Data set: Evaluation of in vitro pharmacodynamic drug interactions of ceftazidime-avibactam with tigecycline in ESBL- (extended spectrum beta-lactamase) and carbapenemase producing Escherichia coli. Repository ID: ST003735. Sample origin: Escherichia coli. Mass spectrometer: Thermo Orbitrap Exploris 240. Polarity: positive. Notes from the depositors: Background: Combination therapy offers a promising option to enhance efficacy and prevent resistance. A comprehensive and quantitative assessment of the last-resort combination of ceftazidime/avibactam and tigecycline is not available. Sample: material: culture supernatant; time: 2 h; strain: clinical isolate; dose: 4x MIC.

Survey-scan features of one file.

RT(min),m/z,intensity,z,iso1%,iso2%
12.31,296.1687,7.0e5,-,-,-
12.31,361.2191,6.7e5,-,-,-
12.32,86.0963,6.1e6,-,-,-
12.34,695.3405,2.3e6,2,70,-
12.34,404.2025,1.2e6,-,-,-
12.34,106.0497,6.9e5,-,-,-
12.35,322.1871,5.7e6,1,17,-
12.35,193.0817,1.7e6,1,10,-
12.37,407.2287,4.3e6,1,25,-
12.38,421.1861,1.1e6,1,15,-
12.38,561.7800,8.6e5,-,-,-
12.40,150.0582,4.3e6,-,-,-
12.40,365.1850,1.1e6,1,21,-
12.40,343.2087,6.2e5,-,-,-
12.41,460.3127,3.3e6,1,21,4
12.41,525.7696,6.7e5,2,58,-
12.41,306.1293,6.5e5,-,-,-
12.41,332.1450,6.3e5,-,-,-
12.43,542.2565,1.2e6,-,-,-
12.43,384.2058,8.7e5,2,34,-
12.43,767.4032,8.0e5,1,50,-
12.43,429.2454,6.9e5,1,22,-
12.45,176.0552,6.2e6,1,7,-
12.45,362.1556,4.0e6,1,15,-
12.45,136.5893,3.6e6,-,-,-
12.45,241.0819,1.7e6,1,10,-
12.45,497.2590,1.6e6,2,60,-
12.45,299.0847,1.1e6,1,13,-
12.45,553.1984,1.1e6,-,-,-
12.45,389.2142,6.2e5,-,-,-
12.46,88.0392,1.6e6,-,-,-
12.46,161.1284,9.3e5,-,-,-
12.48,104.0705,2.8e6,-,-,-
12.48,278.6636,2.6e6,2,22,-
12.48,431.1883,1.0e6,1,17,-
12.48,432.1724,6.8e5,-,-,-
12.48,415.2189,6.7e5,1,29,-
12.48,556.3197,6.1e5,1,26,-
12.48,339.1791,6.0e5,-,-,-
12.49,420.2221,7.0e5,-,-,-
12.49,449.1877,6.1e5,-,-,-
12.51,175.1189,4.9e6,1,6,-
12.51,90.0548,4.5e6,-,-,-
12.51,227.1138,2.1e6,1,11,-
12.51,137.0911,2.0e6,-,-,-
12.51,273.1688,2.0e6,-,-,-
12.51,133.5841,9.4e5,-,-,-
12.52,294.1810,3.7e6,1,16,-
12.52,378.1507,2.7e6,1,17,-
12.54,86.0963,5.8e6,-,-,-
12.54,191.0662,2.0e6,1,6,-
12.55,90.0548,4.4e6,-,-,-
12.55,129.1021,8.2e5,-,-,-
12.55,382.1720,6.5e5,-,-,-
12.57,228.1706,3.4e6,1,15,-
12.57,372.2241,3.4e6,1,16,-
12.57,247.1786,2.3e6,1,6,-
12.57,562.2779,1.3e6,2,56,-
12.57,403.2298,1.1e6,1,18,-
12.57,147.1127,1.0e6,-,-,-
12.57,72.0794,1.0e6,-,-,-
12.59,217.0818,6.2e6,1,8,-
12.59,235.0924,3.6e6,1,8,-
12.59,404.2026,3.2e6,1,17,-
12.59,517.7722,2.2e6,2,53,-
12.59,348.1399,1.1e6,1,15,-
12.59,122.0829,7.5e5,-,-,-
12.59,360.1400,7.0e5,-,-,-
12.60,361.2080,6.6e6,1,17,2
12.60,303.2024,1.0e6,1,14,-
12.65,192.0866,1.7e6,-,-,-
12.65,198.0760,8.0e5,-,-,-
12.65,373.1717,6.8e5,1,19,-
12.66,334.1796,1.4e6,2,30,-
12.66,415.2115,6.6e5,2,32,-
12.68,314.1709,9.6e5,1,15,-
12.68,532.2671,9.1e5,2,46,-
12.68,386.2397,6.9e5,1,22,-
12.69,395.2037,1.4e6,1,21,-
12.69,483.2432,1.0e6,-,-,-
12.69,157.1083,8.4e5,2,19,-
12.69,270.1810,7.0e5,-,-,-
12.71,402.1870,7.4e6,1,19,3
12.71,425.2618,2.8e6,1,22,-
12.71,727.8882,7.7e5,2,72,-
12.71,519.2595,7.3e5,2,60,-
12.71,325.1392,6.6e5,-,-,-
12.72,188.1756,5.2e6,1,9,-
12.72,171.1491,6.8e5,-,-,-
12.72,247.1398,6.1e5,-,-,-
12.74,375.2237,7.2e6,1,16,2
12.74,411.2237,5.3e6,1,20,3
12.74,386.1322,1.1e6,1,17,-
12.74,347.2287,7.9e5,-,-,-
12.74,329.1930,6.1e5,-,-,-
12.76,244.1719,1.7e6,-,-,-
12.77,506.2454,1.3e6,1,19,-
12.77,122.5863,1.2e6,-,-,-
12.79,226.1550,5.0e6,1,12,-
12.79,245.1630,3.0e6,1,6,7
12.79,407.1958,2.4e6,1,19,-
12.79,104.0705,2.3e6,-,-,-
12.79,70.0638,1.6e6,-,-,-
12.79,303.1121,7.8e5,-,-,-
12.79,84.0807,7.6e5,-,-,-
12.79,487.3236,6.2e5,-,-,-
12.80,333.2130,5.4e6,1,15,-
12.80,415.2187,1.4e6,1,23,-
12.80,106.0498,6.1e5,-,-,-
12.82,421.1862,2.1e6,1,15,-
12.82,235.0925,1.9e6,1,11,-
12.82,267.1087,1.2e6,1,12,-
12.82,262.1396,9.1e5,1,16,-
12.82,271.1035,7.0e5,-,-,-
12.82,590.7884,6.8e5,2,51,-
12.83,118.0861,5.1e6,-,-,-
12.83,367.1974,1.5e6,1,21,-
12.83,532.2833,8.6e5,1,20,-
12.85,212.0665,9.4e5,1,11,-
12.85,393.1802,7.3e5,-,-,-
12.89,118.0861,5.9e6,-,-,-
12.89,411.1511,6.0e5,1,19,-
12.91,72.0807,3.4e6,-,-,-
12.91,245.0768,1.2e6,1,11,-
12.91,416.7481,6.7e5,2,43,-
12.93,86.0963,5.6e6,-,-,-
12.93,386.2146,1.8e6,1,21,-
12.93,374.2147,1.4e6,1,14,-
12.94,310.1872,3.9e6,1,13,-
12.94,150.0582,3.8e6,-,-,-
12.94,311.1237,2.3e6,1,15,-
12.94,257.1244,1.5e6,1,12,-
12.96,227.1138,1.3e6,1,10,-
12.96,285.2031,1.3e6,-,-,-
12.96,278.1531,9.3e5,-,-,-
12.96,221.0767,9.2e5,-,-,-
12.97,175.1218,7.2e6,-,-,-
12.97,175.1125,2.9e6,-,-,-
12.97,175.1247,2.6e6,-,-,-
12.97,364.1348,9.3e5,1,17,-
12.97,175.0866,9.1e5,-,-,-
13.00,70.0650,5.5e6,-,-,-
13.00,180.1354,1.0e6,-,-,-
13.00,60.0555,1.0e6,-,-,-
13.00,355.2506,9.1e5,-,-,-
13.00,112.0868,8.0e5,-,-,-
13.02,523.3418,6.0e6,1,18,-
13.02,157.1083,2.4e6,1,8,-
13.02,697.4531,2.2e6,1,24,-
13.02,130.0974,1.8e6,-,-,-
13.02,371.2123,8.1e5,-,-,-
13.02,512.2936,6.8e5,1,30,-
13.03,399.2382,1.9e6,1,15,-
13.03,197.1007,1.1e6,-,-,-
13.06,86.0963,5.1e6,-,-,-
13.06,104.0705,2.5e6,-,-,-
13.06,175.1511,1.1e6,-,-,-
13.09,90.0548,3.8e6,-,-,-
13.09,171.1491,1.6e6,1,13,-
13.11,285.0845,2.0e6,1,6,-
13.13,86.0963,5.7e6,-,-,-
13.13,118.0861,5.3e6,-,-,-
13.13,401.2141,1.0e6,1,14,-
13.13,416.2250,8.1e5,1,21,-
13.13,201.1108,6.7e5,-,-,-
13.14,245.1687,7.4e5,-,-,-
13.16,90.0548,4.1e6,-,-,-
13.16,416.1662,1.5e6,1,17,-
13.17,72.0807,3.3e6,-,-,-
13.17,311.1732,9.9e5,-,-,-
13.17,569.7597,6.7e5,2,44,-
13.19,303.1120,1.7e6,1,16,-
13.19,479.7241,7.9e5,2,44,-
13.20,244.1655,5.9e6,-,-,-
13.20,70.0650,4.1e6,-,-,-
13.20,72.0806,3.7e6,-,-,-
13.20,256.6450,7.8e5,-,-,-
13.22,104.0705,2.4e6,-,-,-
13.22,272.1716,1.9e6,1,12,-
13.23,129.1021,6.4e6,1,12,-
13.23,157.1083,1.3e6,-,-,-
13.23,512.2823,1.3e6,1,18,-
13.25,313.2091,7.2e5,-,-,-
13.26,346.2083,2.4e6,1,19,-
13.26,213.0981,1.7e6,-,-,-
13.26,228.4164,8.0e5,-,-,-
13.26,501.3755,7.9e5,-,-,-
13.26,284.1716,7.0e5,-,-,-
13.26,286.1509,6.1e5,-,-,-
13.28,153.1328,7.5e6,-,-,-
13.28,148.1096,5.6e6,1,8,-
13.28,147.0884,1.8e6,-,-,-
13.28,173.1283,1.8e6,-,-,-
13.28,101.1072,1.5e6,-,-,-
13.28,147.1032,8.1e5,-,-,-
13.28,249.0717,7.3e5,-,-,-
13.29,147.1091,4.5e6,-,-,-
13.29,149.1168,3.5e6,1,7,-
13.29,269.1494,3.2e6,1,12,-
13.29,147.1187,1.7e6,-,-,-
13.29,136.1062,1.7e6,-,-,-
13.29,147.0898,1.1e6,-,-,-
13.29,317.1929,6.4e5,-,-,-
13.29,112.0756,6.3e5,-,-,-
13.31,147.1372,1.8e6,-,-,-
13.31,373.2080,6.9e5,-,-,-
13.32,439.2183,3.9e6,1,23,-
13.32,358.2082,1.4e6,1,25,-
13.32,467.2247,6.3e5,-,-,-
13.36,225.1266,4.2e6,-,-,-
13.36,277.1391,2.3e6,1,18,-
13.36,542.2927,1.4e6,1,26,-
13.36,459.2670,7.9e5,-,-,-
13.37,333.2129,5.8e6,1,14,-
13.37,290.1456,2.8e6,1,13,-
13.37,371.2320,1.1e6,1,18,-
13.37,695.3279,1.0e6,2,71,-
13.37,396.2365,9.9e5,2,42,-
13.37,147.1214,7.3e5,-,-,-
13.39,375.2236,4.5e6,1,19,-
13.39,569.7773,1.1e6,2,52,-
13.40,490.2503,4.0e6,1,20,-
13.40,507.2775,3.2e6,2,57,-
13.40,103.1229,1.9e6,-,-,-
13.40,331.2086,1.6e6,1,14,-
13.40,494.3083,7.6e5,-,-,-
13.42,557.3035,2.7e6,1,22,5
13.43,70.0650,3.9e6,-,-,-
13.43,150.0581,3.8e6,-,-,-
13.43,104.0705,2.5e6,-,-,-
13.45,285.2031,4.0e6,1,12,-
13.45,218.1498,2.7e6,1,10,-
13.46,258.1447,9.3e5,-,-,-
13.46,143.1053,9.0e5,-,-,-
13.46,205.1182,6.5e5,-,-,-
13.46,247.6579,6.4e5,-,-,-
13.48,241.0310,1.2e6,-,-,-
13.49,249.0452,2.1e6,-,-,-
13.49,245.0381,1.0e6,-,-,-
13.49,662.3117,7.5e5,-,-,-
13.49,278.6510,6.6e5,2,36,-
13.51,304.1613,2.3e6,1,11,-
13.52,304.1744,9.0e5,-,-,-
13.57,213.0981,6.3e6,1,8,-
13.57,72.0807,3.4e6,-,-,-
13.57,526.2433,7.6e5,2,49,-
13.59,104.0705,2.2e6,-,-,-
13.59,555.2769,1.4e6,1,27,-
13.59,690.3120,1.2e6,2,70,-
13.59,501.3756,1.1e6,1,26,-
13.59,251.1915,8.6e5,2,27,-
13.60,243.1087,1.3e6,1,12,-
13.60,289.1869,7.6e5,1,18,-
13.62,290.1458,1.4e6,1,14,-
13.62,427.7093,1.3e6,2,37,-
13.63,150.0582,3.7e6,-,-,-
13.63,397.2556,2.7e6,1,22,-
13.63,277.1392,2.4e6,1,13,-
13.63,409.7527,6.5e5,2,41,-
13.65,104.0705,2.2e6,1,6,-
13.65,360.1989,7.5e5,1,17,-
13.66,354.1771,9.3e5,1,26,-
13.66,247.1533,8.5e5,-,-,-
13.68,276.1554,2.3e6,1,10,-
13.73,70.0650,7.1e6,1,5,-
13.73,490.2505,2.2e6,1,20,-
13.73,766.8696,7.1e5,2,90,-
13.74,258.1943,7.9e5,-,-,-
13.76,262.1396,3.3e6,1,12,-
13.76,301.2232,2.6e6,1,18,-
13.76,240.1706,8.1e5,-,-,-
13.79,129.1021,3.8e6,-,-,-
13.79,588.4073,3.0e6,1,33,6
13.80,294.7074,2.8e6,2,28,-
13.80,450.7119,7.4e5,2,33,-
13.80,439.1952,6.2e5,2,38,-
13.82,275.1713,7.5e6,1,13,-
13.82,70.0649,3.9e6,-,-,-
13.82,577.7749,7.1e5,2,64,-
13.82,526.2980,6.4e5,1,26,-
13.82,266.1661,6.2e5,2,37,-
13.83,115.0865,2.1e6,-,-,-
13.85,243.1087,2.3e6,1,11,-
13.85,104.0705,2.1e6,-,-,-
13.85,213.1346,1.3e6,2,17,-
13.85,374.2145,6.3e5,1,16,-
13.86,425.2618,3.6e6,1,20,3
13.89,118.0861,5.7e6,-,-,-
13.89,150.0582,3.9e6,-,-,-
13.89,425.2141,7.9e5,1,18,-
13.89,390.2094,6.2e5,-,-,-
13.91,200.1393,2.2e6,1,10,-
13.91,74.0599,1.1e6,-,-,-
13.91,277.1635,9.1e5,-,-,-
13.91,512.2823,7.6e5,1,29,-
13.93,690.3121,2.9e6,2,59,-
13.93,219.1471,1.1e6,1,10,-
13.93,467.7058,7.4e5,2,43,-
13.93,436.1988,6.8e5,2,34,-
13.94,360.1989,1.2e6,1,15,-
13.94,240.1316,7.2e5,-,-,-
13.94,479.2226,6.6e5,2,41,-
13.97,86.0963,5.8e6,-,-,-
13.99,201.1233,2.3e6,-,-,-
13.99,218.1544,1.8e6,-,-,-
13.99,218.1579,6.9e5,-,-,-
14.00,218.1426,7.0e5,-,-,-
14.02,150.0582,3.7e6,-,-,-
14.02,104.0705,2.2e6,-,-,-
14.05,72.0807,3.4e6,-,-,-
14.06,294.1481,4.8e6,-,-,-
14.06,577.2823,6.2e5,1,27,-
14.08,230.1498,6.1e5,-,-,-
14.09,334.1607,9.4e5,1,20,-
14.11,489.2413,6.5e5,-,-,-
14.13,150.0582,3.7e6,-,-,-
14.13,393.1985,6.8e5,2,38,-
14.13,252.1630,6.7e5,2,27,-
14.14,88.0392,3.2e6,1,4,-
14.14,371.0250,1.3e6,1,8,-
14.14,405.2092,9.4e5,1,14,-
14.14,503.3185,8.8e5,1,25,-
14.14,405.1979,8.0e5,-,-,-
14.16,104.0705,2.2e6,-,-,-
14.16,256.6450,7.6e5,-,-,-
14.19,361.1829,3.7e6,1,16,-
14.19,275.1713,8.8e5,1,12,-
14.20,425.2142,3.1e6,1,18,-
14.20,303.1773,7.9e5,-,-,-
14.20,192.0865,6.0e5,-,-,-
14.22,262.1508,6.1e6,1,9,-
14.22,86.0963,5.4e6,-,-,-
14.22,104.0705,2.0e6,-,-,-
14.22,333.1403,1.4e6,1,15,-
14.23,262.1396,1.2e6,1,14,-
14.23,532.2721,6.4e5,1,26,-
14.25,718.8647,2.1e6,2,71,-
14.26,222.6556,6.9e5,2,29,-
14.28,173.1283,2.0e6,1,10,-
14.28,573.2984,1.7e6,1,29,-
14.28,609.2606,1.1e6,1,27,-
14.28,428.7352,6.7e5,2,42,-
14.29,70.0650,4.2e6,-,-,-
14.29,150.0581,3.7e6,-,-,-
14.29,84.0806,1.4e6,-,-,-
14.31,163.1076,4.3e6,1,7,-
14.31,338.1820,3.5e6,1,19,4
14.31,261.1556,1.1e6,1,10,-
14.31,333.1878,1.0e6,1,18,19
14.31,318.2133,9.9e5,1,13,-
14.31,145.0970,7.4e5,-,-,-
14.33,72.0806,3.4e6,-,-,-
14.33,275.2075,8.1e5,1,18,-
14.34,86.0963,5.4e6,-,-,-
14.34,258.1447,2.3e6,1,10,-
14.34,377.2029,7.6e5,1,14,-
14.37,285.1654,2.1e6,1,11,-
14.37,570.7851,8.7e5,2,53,-
14.37,494.3082,7.1e5,1,28,-
14.37,116.0722,6.1e5,-,-,-
14.39,328.0628,1.1e6,-,-,-
14.40,310.1759,3.5e6,1,12,-
14.40,150.0581,3.4e6,-,-,-
14.40,297.0480,2.9e6,1,11,-
14.40,652.8198,1.1e6,2,70,-
14.42,447.2307,1.4e6,1,16,-
14.42,668.9928,1.2e6,3,115,-
14.42,392.1663,6.0e5,-,-,-
14.43,699.8511,8.5e5,2,90,-
14.45,590.8062,1.2e6,2,70,-
14.45,510.7459,6.5e5,2,48,-
14.45,613.3295,6.2e5,1,33,-
14.47,90.0548,3.9e6,-,-,-
14.47,150.0581,3.4e6,-,-,-
14.47,391.1934,2.5e6,1,16,-
14.47,322.7079,1.4e6,2,33,-
14.48,190.6181,3.4e6,2,22,-
14.48,319.1721,1.2e6,-,-,-
14.50,360.1987,3.1e6,1,13,-
14.50,269.1606,7.4e5,-,-,-
14.53,89.1072,2.6e6,1,6,-
14.53,397.2417,8.1e5,-,-,-
14.54,304.1480,7.5e5,-,-,-
14.56,416.2977,7.2e6,1,26,4
14.56,208.6525,5.6e6,2,16,-
14.56,314.0980,3.9e6,1,15,-
14.56,551.3029,2.8e6,1,24,-
14.56,313.1392,1.0e6,1,16,-
14.56,84.0791,6.4e5,-,-,-
14.57,305.1585,2.1e6,-,-,-
14.57,277.1525,1.6e6,-,-,-
14.57,251.1664,1.0e6,2,23,-
14.57,259.1288,1.0e6,-,-,-
14.57,269.1495,7.4e5,-,-,-
14.59,84.0807,1.2e6,-,-,-
14.60,130.0861,2.6e6,-,-,-
14.60,266.1660,1.4e6,2,24,-
14.60,291.1185,6.0e5,-,-,-
14.62,639.8120,1.1e6,2,61,-
14.62,531.3245,1.0e6,1,24,-
